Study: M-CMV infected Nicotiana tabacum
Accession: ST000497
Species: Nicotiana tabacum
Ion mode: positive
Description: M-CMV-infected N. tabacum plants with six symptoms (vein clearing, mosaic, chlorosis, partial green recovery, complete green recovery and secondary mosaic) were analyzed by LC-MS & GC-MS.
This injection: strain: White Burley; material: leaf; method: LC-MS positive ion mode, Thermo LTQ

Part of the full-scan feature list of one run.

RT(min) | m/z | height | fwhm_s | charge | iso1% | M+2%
0.93 | 146.0 | 4.7e5 | 2 | 1 | 8 | -
0.95 | 244.1 | 1.9e5 | 2 | 1 | 14 | -
0.95 | 118.0 | 1.2e6 | 2 | 1 | 7 | 1
0.97 | 130.1 | 1.7e5 | 2 | - | - | -
0.97 | 300.1 | 1.1e5 | 3 | 1 | 15 | -
0.99 | 256.1 | 2.8e5 | 2 | 1 | 15 | 4
1.00 | 242.1 | 8.2e4 | 2 | 1 | 13 | -
1.01 | 279.1 | 1.9e5 | 22 | - | - | -
1.03 | 132.1 | 3.7e5 | 2 | 1 | 14 | -
1.03 | 192.2 | 7.1e4 | 2 | 1 | 15 | 13
1.03 | 168.0 | 2.3e5 | 2 | - | - | -
1.06 | 149.1 | 1.4e6 | 2 | 1 | 11 | -
1.08 | 170.1 | 4.4e6 | 2 | 1 | 9 | 1
1.08 | 338.9 | 2.5e5 | 2 | 1 | 17 | -
1.08 | 240.2 | 3.2e5 | 2 | 1 | 16 | -
1.08 | 102.1 | 2.5e5 | 2 | - | - | -
1.10 | 142.2 | 1.1e5 | 2 | 1 | 18 | -
1.10 | 304.2 | 9.0e4 | 2 | - | - | -
1.11 | 153.0 | 2.1e7 | 2 | 1 | 6 | 4
1.11 | 304.9 | 4.3e5 | 2 | 1 | 11 | 13
1.13 | 150.1 | 2.7e5 | 2 | - | - | -
1.13 | 124.1 | 6.9e4 | 2 | - | - | -
1.14 | 240.1 | 2.2e5 | 1 | 1 | 17 | -
1.15 | 179.1 | 1.8e5 | 1 | - | - | -
1.16 | 323.9 | 7.3e4 | 10 | - | - | -
1.17 | 163.1 | 5.4e7 | 2 | 1 | 10 | 1
1.17 | 324.5 | 5.8e5 | 3 | - | - | -
1.17 | 325.8 | 1.1e5 | 2 | 1 | 6 | -
1.17 | 195.0 | 6.6e4 | 2 | - | - | -
1.17 | 360.9 | 6.4e4 | 5 | 1 | 40 | -
1.21 | 93.0 | 3.5e5 | 4 | 1 | 5 | 1
1.21 | 324.8 | 1.7e5 | 3 | - | - | -
1.22 | 222.0 | 3.0e5 | 2 | - | - | -
1.25 | 144.1 | 6.4e4 | 2 | - | - | -
1.25 | 159.1 | 1.4e5 | 11 | - | - | -
1.26 | 515.4 | 6.7e4 | 2 | - | - | -
1.27 | 172.1 | 6.7e4 | 3 | - | - | -
1.27 | 202.1 | 6.5e5 | 2 | 1 | 14 | -
1.27 | 210.0 | 4.6e5 | 5 | 1 | 8 | 3
1.27 | 96.5 | 7.5e4 | 2 | - | - | -
